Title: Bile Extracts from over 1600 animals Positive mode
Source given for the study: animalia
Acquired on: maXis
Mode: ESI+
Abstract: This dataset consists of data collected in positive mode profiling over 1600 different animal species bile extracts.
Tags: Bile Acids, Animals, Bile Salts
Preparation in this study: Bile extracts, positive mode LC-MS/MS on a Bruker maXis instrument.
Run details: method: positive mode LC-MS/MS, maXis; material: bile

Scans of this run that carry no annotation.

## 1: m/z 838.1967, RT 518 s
- TOP (over 50%): 184.0715; 226.9524; 838.1887
- HIGH (15 to 50%): 146.9814; 158.9631; 362.9202
- MID (4 to 15%): 200.9561; 208.0011; 239.0969; 300.8755; 430.9139; 528.4868; 651.5327; 653.5434

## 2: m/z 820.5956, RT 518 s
- TOP (over 50%): 184.0743
- MID (4 to 15%): 125.0022; 146.9833; 158.9644; 185.0745; 200.9526; 216.9248; 226.9481; 355.0774; 357.0704; 638.5639; 762.5671
- LOW (up to 4%): 135.0036; 760.5024

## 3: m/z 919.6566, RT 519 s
- TOP (over 50%): 919.6659
- MID (4 to 15%): 146.9687; 158.9666; 200.9501; 226.9552; 310.9166; 336.9285; 378.9153; 469.3401; 474.3389; 782.5765
- LOW (up to 4%): 242.9442; 473.3143; 723.5033

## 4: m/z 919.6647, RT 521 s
- TOP (over 50%): 919.6606
- MID (4 to 15%): 226.9559; 469.3307; 473.3258
- LOW (up to 4%): 158.9608; 200.9566; 310.9276; 378.9037; 430.9129; 446.8266; 446.8973; 724.5045; 780.5635; 782.5459

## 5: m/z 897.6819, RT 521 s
- TOP (over 50%): 411.3226
- HIGH (15 to 50%): 226.9505; 255.2128; 379.2934; 397.3099; 412.3279
- MID (4 to 15%): 157.1205; 200.9538; 213.1601; 223.1711; 256.2153; 398.3113; 412.2889; 415.3214

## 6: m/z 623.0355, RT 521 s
- TOP (over 50%): 540.0104; 623.0334
- HIGH (15 to 50%): 158.9705; 226.9462; 393.9732; 415.9753; 455.9828; 475.9915; 477.9775; 541.0093; 558.0139
- MID (4 to 15%): 125.9902; 267.9452; 331.9541

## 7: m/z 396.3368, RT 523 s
- TOP (over 50%): 396.3313
- HIGH (15 to 50%): 394.3451
- MID (4 to 15%): 323.2625
- LOW (up to 4%): 134.0935; 134.9946; 184.0749; 198.0919; 199.1141; 200.1039; 212.1170; 260.8822

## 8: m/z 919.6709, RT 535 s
- TOP (over 50%): 919.6652
- HIGH (15 to 50%): 469.3275
- MID (4 to 15%): 135.0019; 146.9773; 200.9424; 216.9253; 226.9500; 270.9790; 310.9217; 404.9242; 446.9119; 470.3100; 780.5386; 782.5495

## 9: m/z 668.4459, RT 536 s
- TOP (over 50%): 200.9529; 532.4681
- HIGH (15 to 50%): 158.9655; 226.9523; 533.4634
- MID (4 to 15%): 201.9599; 216.9265; 225.1407; 227.9345; 244.9744; 270.9587; 294.9411; 532.3806; 534.4636

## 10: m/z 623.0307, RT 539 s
- TOP (over 50%): 540.0090; 558.0199; 623.0375
- HIGH (15 to 50%): 158.9656; 200.9503; 216.9244; 226.9526; 331.9470; 333.9513; 393.9683; 415.9624; 455.9877; 475.9958; 477.9957

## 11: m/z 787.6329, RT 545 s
- TOP (over 50%): 184.0735; 405.3102
- HIGH (15 to 50%): 406.3152; 423.3182
- MID (4 to 15%): 185.0799; 226.9460; 310.9223; 407.3242; 424.3240; 446.3399
- LOW (up to 4%): 174.9557; 200.9532; 378.9141; 447.3498

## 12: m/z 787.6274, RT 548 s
- TOP (over 50%): 184.0747
- HIGH (15 to 50%): 405.3054
- MID (4 to 15%): 164.0128; 185.0811; 200.9543; 216.9245; 226.9481; 242.9511; 270.9798; 310.9283; 378.9146; 406.2674; 406.3085; 446.9000

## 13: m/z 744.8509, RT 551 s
- TOP (over 50%): 200.9519
- HIGH (15 to 50%): 226.9536; 336.9304
- MID (4 to 15%): 135.0057; 201.9585; 216.9098; 226.9202; 268.9352; 268.9642; 270.9788; 294.9382; 360.3252; 404.9173; 741.6091

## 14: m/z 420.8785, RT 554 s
- TOP (over 50%): 158.9677; 218.9161; 226.9552; 321.1479
- HIGH (15 to 50%): 140.9734; 146.9884; 203.0752; 216.9127; 221.0447; 418.4074; 419.2407; 419.2925; 419.3342

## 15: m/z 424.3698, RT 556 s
- TOP (over 50%): 184.8875; 198.1094; 200.1216
- HIGH (15 to 50%): 147.1088; 184.8673; 204.0680; 218.9337; 298.1224; 422.3738

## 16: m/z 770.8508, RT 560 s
- TOP (over 50%): 226.9521
- HIGH (15 to 50%): 158.9663
- MID (4 to 15%): 135.0037; 184.0732; 200.9547; 216.9202; 294.9386; 362.9246; 394.9023; 430.9061; 485.3324; 486.3272; 768.5825
- LOW (up to 4%): 485.2893

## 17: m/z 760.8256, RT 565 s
- TOP (over 50%): 184.0732
- HIGH (15 to 50%): 216.9205; 226.9526
- MID (4 to 15%): 158.9673; 185.0762; 200.9542; 218.9178; 352.8957
- LOW (up to 4%): 125.0014; 135.0083; 227.9552; 284.9155; 362.9286; 420.8803

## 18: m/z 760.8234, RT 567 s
- TOP (over 50%): 184.0732
- HIGH (15 to 50%): 216.9250; 226.9531
- MID (4 to 15%): 158.9636; 185.0736; 200.9524; 218.9238; 294.9372; 336.9259; 352.8661; 352.8951
- LOW (up to 4%): 162.0583; 226.8957; 258.9215

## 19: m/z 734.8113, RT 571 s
- TOP (over 50%): 200.9551; 226.9499
- HIGH (15 to 50%): 158.9653; 184.0738; 226.9108; 270.9803
- MID (4 to 15%): 135.0063; 172.0350; 216.9206; 218.9199; 227.9460; 336.9128; 362.9317; 430.9204

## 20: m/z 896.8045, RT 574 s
- TOP (over 50%): 226.9527
- HIGH (15 to 50%): 158.9652; 200.9497; 216.9235; 218.9169; 352.9125; 420.8863
- MID (4 to 15%): 135.0063; 336.9224; 354.8840; 362.9210; 430.9129; 488.8797; 556.8780

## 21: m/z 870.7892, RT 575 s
- TOP (over 50%): 226.9503
- HIGH (15 to 50%): 158.9652; 200.9464; 270.9821; 362.9276; 430.9133
- MID (4 to 15%): 135.0050; 216.9248; 326.9045; 336.9291; 404.9090; 489.3172; 490.3211; 530.8613

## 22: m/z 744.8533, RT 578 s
- TOP (over 50%): 200.9524
- HIGH (15 to 50%): 226.9505; 336.9261
- MID (4 to 15%): 135.0051; 158.9677; 216.9262; 218.9251; 268.9487; 270.9738; 404.9189; 472.9031
- LOW (up to 4%): 200.8838; 243.9507; 368.8894

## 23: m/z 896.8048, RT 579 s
- TOP (over 50%): 226.9538
- HIGH (15 to 50%): 200.9496; 216.9186; 294.9388; 352.8969; 362.9250; 420.8940
- MID (4 to 15%): 146.9865; 158.9698; 218.9227; 336.9334; 421.8818; 422.8837; 430.9189

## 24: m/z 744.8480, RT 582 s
- TOP (over 50%): 200.9533
- HIGH (15 to 50%): 226.9514; 270.9802; 336.9222
- MID (4 to 15%): 134.9973; 202.9579; 216.9281; 338.9637; 404.9145; 407.2551; 472.8995
- LOW (up to 4%): 158.9665; 217.9087; 268.9384

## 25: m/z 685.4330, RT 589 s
- TOP (over 50%): 685.4341
- LOW (up to 4%): 685.1851

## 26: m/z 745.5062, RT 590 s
- TOP (over 50%): 200.9549
- HIGH (15 to 50%): 226.9514; 270.9742; 336.9329; 685.4316
- MID (4 to 15%): 135.0076; 158.9513; 184.0711; 212.9938; 404.9151; 472.8958; 473.0436; 687.4204
- LOW (up to 4%): 227.9508

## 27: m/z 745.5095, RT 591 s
- TOP (over 50%): 200.9545
- HIGH (15 to 50%): 226.9520; 270.9784; 336.9271
- MID (4 to 15%): 135.0041; 158.9710; 201.9520; 270.9405; 336.8371; 338.9651; 459.2437; 472.8974; 685.4639; 686.4233

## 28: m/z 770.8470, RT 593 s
- TOP (over 50%): 226.9533
- HIGH (15 to 50%): 158.9672; 362.9247
- MID (4 to 15%): 200.9526; 227.9596; 294.9443; 430.9062
- LOW (up to 4%): 184.0756; 216.9158; 218.9209; 226.8893; 227.9266; 301.2171; 310.9222

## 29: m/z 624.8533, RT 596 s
- TOP (over 50%): 226.9514; 622.0313
- HIGH (15 to 50%): 158.9632; 216.9240; 540.0080; 623.0285
- MID (4 to 15%): 200.9535; 218.9251; 331.9564; 340.3572; 455.9860; 475.9687; 477.9908; 558.0164

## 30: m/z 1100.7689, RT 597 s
- TOP (over 50%): 226.9521
- HIGH (15 to 50%): 158.9661; 216.9263; 270.9764; 352.9034; 362.9285; 420.8874; 430.9240; 556.8517
- MID (4 to 15%): 422.8806; 437.1895; 498.9036; 624.8448; 692.8423

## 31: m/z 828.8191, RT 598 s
- TOP (over 50%): 226.9540
- HIGH (15 to 50%): 158.9661; 216.9249; 352.9008; 362.9234
- MID (4 to 15%): 200.9569; 216.8937; 218.9283; 294.9361; 336.9247; 354.8859; 420.8871; 422.8790; 488.8825

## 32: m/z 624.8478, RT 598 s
- TOP (over 50%): 622.0294
- HIGH (15 to 50%): 158.9627; 216.9211; 226.9509; 623.0346
- MID (4 to 15%): 200.9553; 218.9245; 289.9460; 352.8986; 477.9900; 540.0043; 558.0258; 621.9267; 622.9753

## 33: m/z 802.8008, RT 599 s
- TOP (over 50%): 226.9525
- MID (4 to 15%): 134.9970; 158.9515; 158.9755; 184.0743; 200.9221; 200.9574; 218.9247; 260.9430; 270.9727; 326.9195; 362.9233; 430.8830; 430.9261

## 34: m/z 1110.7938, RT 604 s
- TOP (over 50%): 226.9520
- HIGH (15 to 50%): 158.9649; 294.9317; 362.9325; 430.9164; 498.8953; 566.8908; 634.8774
- MID (4 to 15%): 135.0011; 200.9522; 431.9207; 567.8890; 702.8685; 770.8428

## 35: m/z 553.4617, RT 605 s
- TOP (over 50%): 553.4555
- HIGH (15 to 50%): 158.9658; 216.9219; 226.9515; 550.6250; 551.6295
- MID (4 to 15%): 158.9283; 200.9458; 353.0604; 418.9862; 488.3642; 551.3260; 551.4461; 551.5679

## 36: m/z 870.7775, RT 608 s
- TOP (over 50%): 226.9519
- HIGH (15 to 50%): 158.9653; 200.9520; 270.9748; 362.9185; 430.9162
- MID (4 to 15%): 135.0059; 216.9227; 227.9653; 294.9381; 326.9021; 336.9278; 339.0554; 464.9065

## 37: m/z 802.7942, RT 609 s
- TOP (over 50%): 226.9530
- HIGH (15 to 50%): 158.9655; 362.9263
- MID (4 to 15%): 135.0010; 146.9741; 200.9515; 216.9272; 227.9519; 270.9799; 294.9296; 336.9248; 352.9059; 430.9295; 460.8679

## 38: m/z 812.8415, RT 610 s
- TOP (over 50%): 200.9537
- HIGH (15 to 50%): 226.9520; 270.9791; 336.9230
- MID (4 to 15%): 135.0075; 151.0847; 158.9666; 184.0729; 200.9197; 216.9327; 337.9230; 404.8781; 404.9167; 430.9072

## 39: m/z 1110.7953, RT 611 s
- TOP (over 50%): 226.9522
- HIGH (15 to 50%): 362.9242; 430.9127; 498.9076; 566.8967; 634.8732
- MID (4 to 15%): 158.9618; 200.9533; 227.9562; 294.9342; 430.8430; 702.8517; 770.8605; 838.8509

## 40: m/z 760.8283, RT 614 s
- TOP (over 50%): 184.0753; 226.9532
- HIGH (15 to 50%): 200.9552; 216.9230
- MID (4 to 15%): 158.9668; 218.9255; 270.9803; 294.9385; 336.9281; 352.8981; 354.8929; 362.8959; 362.9256; 420.8758

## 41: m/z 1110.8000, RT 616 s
- TOP (over 50%): 226.9534; 362.9250; 430.9170
- HIGH (15 to 50%): 158.9639; 294.9359; 498.8944; 566.8912; 702.8718
- MID (4 to 15%): 362.8485; 420.8738; 431.9158; 634.8935; 702.8376; 770.8347

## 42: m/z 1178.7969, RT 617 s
- TOP (over 50%): 226.9520; 430.9135
- HIGH (15 to 50%): 200.9479; 362.9320; 498.8901; 566.8839; 634.8785; 702.8662; 770.8682
- MID (4 to 15%): 134.9955; 227.9444; 270.9797; 430.8352; 431.9431

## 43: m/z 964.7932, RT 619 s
- TOP (over 50%): 226.9534
- HIGH (15 to 50%): 158.9683; 216.9218; 352.8879; 420.8889; 430.9223
- MID (4 to 15%): 200.9576; 270.9763; 294.9358; 336.9077; 362.9043; 362.9359; 422.8812; 430.8938

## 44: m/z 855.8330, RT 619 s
- TOP (over 50%): 226.9499
- HIGH (15 to 50%): 243.9408; 244.9757; 362.9204; 379.9229
- MID (4 to 15%): 158.9603; 216.9240; 242.9286; 270.9732; 294.9282; 310.9297; 336.9221; 352.8858; 378.8994

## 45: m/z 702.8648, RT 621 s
- TOP (over 50%): 226.9521
- HIGH (15 to 50%): 158.9658
- MID (4 to 15%): 294.9398; 362.9288
- LOW (up to 4%): 158.9130; 227.9504; 430.9111

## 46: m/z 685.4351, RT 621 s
- TOP (over 50%): 685.4391
- HIGH (15 to 50%): 226.9487
- MID (4 to 15%): 158.9548; 158.9701; 177.0192; 200.9441; 216.9235; 218.9173; 270.9840; 281.0046; 301.1057; 341.0244; 343.1968; 393.2665

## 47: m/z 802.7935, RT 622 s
- TOP (over 50%): 226.9541
- HIGH (15 to 50%): 158.9677; 200.9529; 362.9308
- MID (4 to 15%): 184.0721; 216.9212; 228.9464; 270.9809; 294.9123; 294.9444; 310.9305; 326.8986; 336.9261; 430.9132

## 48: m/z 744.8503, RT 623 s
- TOP (over 50%): 200.9531
- HIGH (15 to 50%): 226.9537; 270.9763; 336.9221
- MID (4 to 15%): 135.0024; 158.9630; 268.9381; 294.9409; 404.9138; 406.9512
- LOW (up to 4%): 159.9664; 177.0142; 407.9281; 472.8911

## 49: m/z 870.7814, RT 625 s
- TOP (over 50%): 226.9525
- HIGH (15 to 50%): 362.9209; 430.9072
- MID (4 to 15%): 158.9633; 200.9438; 268.9366; 270.9831; 294.9435; 336.9311; 394.8542; 430.8398; 460.8650; 488.8788; 498.9022

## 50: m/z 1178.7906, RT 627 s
- TOP (over 50%): 226.9519; 430.9089
- HIGH (15 to 50%): 158.9647; 294.9462; 362.9209; 498.8864; 566.8896; 634.8796; 702.8581
- MID (4 to 15%): 270.9887; 770.8351; 838.8370; 858.5366; 906.8632

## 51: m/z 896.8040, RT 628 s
- TOP (over 50%): 226.9545
- HIGH (15 to 50%): 158.9624; 200.9542; 216.9261; 336.9225; 352.8928; 362.9300; 420.8830; 430.8973
- MID (4 to 15%): 218.9255; 227.9614; 270.9762; 352.8644; 422.8874

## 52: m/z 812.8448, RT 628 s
- TOP (over 50%): 200.9535; 226.9563
- HIGH (15 to 50%): 135.0050; 158.9681; 270.9781; 336.8830; 336.9296; 472.9019
- MID (4 to 15%): 146.9847; 184.0802; 200.9231; 202.9985; 269.9990; 404.9173

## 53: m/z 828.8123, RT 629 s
- TOP (over 50%): 226.9505
- HIGH (15 to 50%): 158.9631; 200.9552; 216.9221; 218.9215; 336.9325; 352.8973; 362.9271; 420.8901
- MID (4 to 15%): 226.9093; 270.9778; 294.9297; 354.8996; 404.9164

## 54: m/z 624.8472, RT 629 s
- TOP (over 50%): 622.0317
- HIGH (15 to 50%): 158.9659; 200.9518; 216.9286; 226.9509; 623.0193
- MID (4 to 15%): 135.0004; 270.9749; 289.9431; 352.9041; 415.9776; 455.9832; 477.9892; 540.0160

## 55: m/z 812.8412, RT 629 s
- TOP (over 50%): 200.9530; 226.9523
- HIGH (15 to 50%): 135.0058; 158.9640; 270.9784; 336.9284
- MID (4 to 15%): 184.0743; 243.9426; 264.2630; 294.9515; 404.9244; 406.9206; 430.9210; 472.9042

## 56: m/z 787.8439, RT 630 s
- TOP (over 50%): 226.9509
- HIGH (15 to 50%): 158.9619; 174.9560; 184.0772; 200.9571; 243.9441; 310.9305; 362.9319
- MID (4 to 15%): 216.9164; 244.9756; 256.9652; 270.9740; 294.9525; 336.9239

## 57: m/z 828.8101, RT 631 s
- TOP (over 50%): 226.9524
- HIGH (15 to 50%): 158.9659; 200.9540; 216.9259; 352.8880; 420.8740; 430.9120
- MID (4 to 15%): 135.0014; 218.9141; 294.9387; 336.9235; 354.8896; 362.9397; 422.8959

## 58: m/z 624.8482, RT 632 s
- TOP (over 50%): 622.0244
- HIGH (15 to 50%): 158.9646; 216.9216; 226.9547; 623.0300
- MID (4 to 15%): 200.9442; 218.9224; 270.9814; 340.3528; 393.9702; 413.9685; 478.0018; 540.0067; 558.0029

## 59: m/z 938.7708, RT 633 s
- TOP (over 50%): 226.9516
- HIGH (15 to 50%): 362.9255; 430.9133
- MID (4 to 15%): 135.0039; 158.9653; 200.9561; 216.9197; 243.9390; 270.9841; 294.9434; 336.9258; 396.8880; 498.8705; 498.9004

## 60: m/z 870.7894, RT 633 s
- TOP (over 50%): 226.9504
- HIGH (15 to 50%): 158.9636; 200.9499; 362.9260; 430.9082
- MID (4 to 15%): 226.9017; 243.9452; 270.9773; 294.9319; 326.8910; 394.8907; 421.8755; 465.2222; 488.8166

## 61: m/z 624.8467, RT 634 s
- TOP (over 50%): 226.9526; 622.0239
- HIGH (15 to 50%): 158.9653; 200.9508; 216.9221; 218.9206; 539.9974; 623.0432
- MID (4 to 15%): 311.2849; 393.9582; 413.9756; 475.9826; 477.9882; 621.8383

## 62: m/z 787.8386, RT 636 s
- TOP (over 50%): 226.9532
- HIGH (15 to 50%): 184.0675; 200.9466; 243.9438; 244.9822
- MID (4 to 15%): 134.9977; 158.9675; 243.9223; 270.9838; 310.9293; 336.9189; 362.9275; 378.9192; 404.9267

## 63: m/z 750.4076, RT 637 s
- TOP (over 50%): 709.3812
- HIGH (15 to 50%): 226.9509; 710.3829; 711.3774
- MID (4 to 15%): 158.9527; 216.9209; 270.9829; 362.9185; 711.2847; 712.3871
- LOW (up to 4%): 200.9474; 226.9081; 693.3384; 750.4009

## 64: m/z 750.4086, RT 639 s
- TOP (over 50%): 709.3809
- HIGH (15 to 50%): 710.3883; 711.3815; 712.3778
- MID (4 to 15%): 135.0043; 158.9620; 200.9447; 216.9209; 226.9519; 270.9792
- LOW (up to 4%): 218.9094; 336.9361; 694.2908; 713.3753

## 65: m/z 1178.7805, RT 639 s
- TOP (over 50%): 226.9523; 430.9208
- HIGH (15 to 50%): 362.9282; 498.9016; 566.8902; 634.8693
- MID (4 to 15%): 158.9677; 200.9510; 226.9004; 294.9331; 498.8415; 566.8031; 702.8372; 838.8385

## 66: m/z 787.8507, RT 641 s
- TOP (over 50%): 226.9527
- HIGH (15 to 50%): 184.0717; 243.9350
- MID (4 to 15%): 158.9657; 176.0598; 200.9507; 244.9601; 270.9810; 294.9379; 310.9314; 311.9205; 336.9302; 362.9241; 379.9018

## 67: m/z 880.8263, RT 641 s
- TOP (over 50%): 226.9526
- HIGH (15 to 50%): 158.9684; 200.9537; 270.9756; 336.9241; 404.9192
- MID (4 to 15%): 134.9984; 201.9567; 270.9266; 362.9292; 406.9141; 406.9631; 474.9434; 498.9038

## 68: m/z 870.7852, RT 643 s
- TOP (over 50%): 226.9517
- HIGH (15 to 50%): 362.9309; 430.9109
- MID (4 to 15%): 158.9676; 200.9575; 216.9212; 270.9769; 294.9385; 336.9301; 363.9214; 394.8783
- LOW (up to 4%): 120.9869; 255.9731; 448.9583

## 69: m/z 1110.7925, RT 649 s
- TOP (over 50%): 226.9535; 430.9144
- HIGH (15 to 50%): 158.9657; 362.9235; 498.8986; 566.8821; 634.8813
- MID (4 to 15%): 216.9215; 294.9427; 363.9243; 702.8341; 702.8732; 703.9050; 780.5408

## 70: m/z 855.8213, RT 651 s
- TOP (over 50%): 226.9511
- HIGH (15 to 50%): 200.9488; 243.9384
- MID (4 to 15%): 158.9595; 244.9824; 270.9832; 294.9405; 311.9298; 362.9315; 378.9121; 379.8951; 379.9171; 430.9158; 448.9368

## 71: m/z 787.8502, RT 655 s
- TOP (over 50%): 226.9513
- HIGH (15 to 50%): 158.9639; 200.9513
- MID (4 to 15%): 184.0806; 243.9440; 244.9761; 270.9788; 294.9333; 315.0092; 362.9231; 379.9099; 380.9535; 430.9203; 447.9125

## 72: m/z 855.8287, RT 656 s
- TOP (over 50%): 226.9496
- HIGH (15 to 50%): 200.9582; 312.0360; 362.9191; 447.8886
- MID (4 to 15%): 243.9311; 269.9974; 270.9794; 310.9227; 311.9300; 378.9217; 379.9134; 430.9146; 472.9029

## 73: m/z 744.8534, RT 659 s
- TOP (over 50%): 200.9529
- HIGH (15 to 50%): 135.0049; 226.9521; 270.9756; 336.9322
- MID (4 to 15%): 158.9619; 197.9865; 268.9452; 269.9972; 404.9065
- LOW (up to 4%): 129.9903; 140.9584; 265.9319; 472.9086

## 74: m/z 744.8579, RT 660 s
- TOP (over 50%): 200.9535
- HIGH (15 to 50%): 135.0005; 226.9486; 270.9770; 336.9318
- MID (4 to 15%): 158.9668; 176.0644; 226.9172; 265.9695; 268.8969; 268.9543; 352.9003; 406.9467
- LOW (up to 4%): 338.9397

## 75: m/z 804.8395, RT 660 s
- TOP (over 50%): 226.9519
- HIGH (15 to 50%): 200.9554; 294.9418; 362.9285; 430.9080
- MID (4 to 15%): 135.0053; 146.9848; 158.9459; 158.9652; 265.9594; 270.9753; 326.9425; 404.9219; 463.1954

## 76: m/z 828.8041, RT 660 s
- TOP (over 50%): 226.9521
- HIGH (15 to 50%): 216.9201; 362.9264; 430.8949
- MID (4 to 15%): 158.9654; 200.9467; 226.9080; 264.2663; 270.9816; 286.9834; 337.9335; 352.8835; 404.9089; 420.8841

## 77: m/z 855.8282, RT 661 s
- TOP (over 50%): 226.9506
- HIGH (15 to 50%): 158.9614; 200.9540; 362.9236; 430.9134
- MID (4 to 15%): 216.9236; 243.9085; 270.9765; 311.9325; 378.9008; 379.8670; 379.9109; 447.9029; 498.9067

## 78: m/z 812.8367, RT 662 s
- TOP (over 50%): 200.9509; 226.9542; 270.9810
- HIGH (15 to 50%): 135.0064; 336.9279; 362.9285; 404.9244
- MID (4 to 15%): 158.9689; 184.0753; 268.9673; 269.9987; 328.9378; 472.9067; 474.9254

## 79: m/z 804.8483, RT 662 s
- TOP (over 50%): 226.9520
- HIGH (15 to 50%): 158.9643; 362.9240; 430.9147
- MID (4 to 15%): 216.9232; 243.9503; 270.9760; 294.9388; 336.9440; 406.9543; 498.9021; 566.8947; 702.8420; 749.5266

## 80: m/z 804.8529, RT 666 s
- TOP (over 50%): 226.9529
- HIGH (15 to 50%): 158.9650; 362.9291
- MID (4 to 15%): 135.0047; 244.9809; 270.9780; 294.9334; 336.9363; 430.9040
- LOW (up to 4%): 146.9787; 200.9452; 227.9601; 437.1884; 566.8801

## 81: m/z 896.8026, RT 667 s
- TOP (over 50%): 226.9533
- HIGH (15 to 50%): 158.9573; 200.9546; 216.9198; 352.9016; 420.8771
- MID (4 to 15%): 218.9184; 270.9770; 294.9387; 354.8932; 362.9268; 420.7979; 430.9015; 498.9022

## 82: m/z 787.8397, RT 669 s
- TOP (over 50%): 226.9510
- HIGH (15 to 50%): 158.9667; 184.0729; 200.9542; 243.9405
- MID (4 to 15%): 135.0031; 158.9399; 265.9639; 270.9693; 362.9194; 379.9080; 430.9070; 448.9219; 465.2045

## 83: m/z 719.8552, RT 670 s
- TOP (over 50%): 226.9534
- HIGH (15 to 50%): 158.9661
- MID (4 to 15%): 176.0699; 177.0093; 200.9510; 243.9471; 265.1172; 310.8926; 310.9850; 329.2513; 336.9302; 362.9175; 430.9095; 448.9427

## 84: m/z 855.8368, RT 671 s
- TOP (over 50%): 226.9527
- HIGH (15 to 50%): 158.9632; 200.9486; 243.9427; 362.9192; 430.9177
- MID (4 to 15%): 216.9242; 243.9167; 270.9822; 294.9309; 336.9158; 379.9160; 430.8899; 446.8971

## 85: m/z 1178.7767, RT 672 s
- TOP (over 50%): 226.9520; 362.9225; 430.9154; 498.8961; 566.8928
- HIGH (15 to 50%): 226.9128; 270.9790; 294.9424; 634.8704; 702.8763; 770.8681
- MID (4 to 15%): 158.9698; 499.8797; 770.8298

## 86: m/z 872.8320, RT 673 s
- TOP (over 50%): 226.9512
- HIGH (15 to 50%): 362.9228; 430.9146
- MID (4 to 15%): 158.9547; 200.9476; 270.9773; 294.9442; 336.9201; 337.9319; 371.1061; 430.8530; 474.9365; 566.8838; 623.4942

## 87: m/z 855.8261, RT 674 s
- TOP (over 50%): 226.9526
- HIGH (15 to 50%): 158.9681; 243.9415; 294.9348; 362.9240; 430.9159
- MID (4 to 15%): 200.9497; 244.9689; 363.9195; 378.9194; 379.8973; 404.8957; 447.8941; 489.3207

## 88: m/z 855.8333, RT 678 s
- TOP (over 50%): 226.9523
- HIGH (15 to 50%): 362.9274
- MID (4 to 15%): 135.0026; 146.9823; 158.9630; 227.9515; 243.9388; 270.9747; 294.9417; 311.9256; 378.9211; 379.9099; 430.8998; 447.8795

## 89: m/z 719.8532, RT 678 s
- TOP (over 50%): 226.9525
- HIGH (15 to 50%): 158.9602; 243.9404; 362.9194
- MID (4 to 15%): 135.0071; 174.0178; 175.9529; 200.9574; 226.9086; 227.9622; 244.9798; 294.9413; 312.0379; 380.9472

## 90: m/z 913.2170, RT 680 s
- TOP (over 50%): 226.9545; 911.2070; 913.2151
- MID (4 to 15%): 135.0060; 158.9666; 216.9244; 243.9372; 297.9937; 298.9673; 336.9373; 362.9314; 430.9099; 437.1979; 780.5563

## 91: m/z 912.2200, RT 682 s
- TOP (over 50%): 226.9499; 912.2202
- MID (4 to 15%): 135.0034; 158.9627; 200.9606; 270.9742; 298.0184; 336.9220; 362.9314; 420.8824; 430.9052; 505.0860; 718.8451; 909.5786
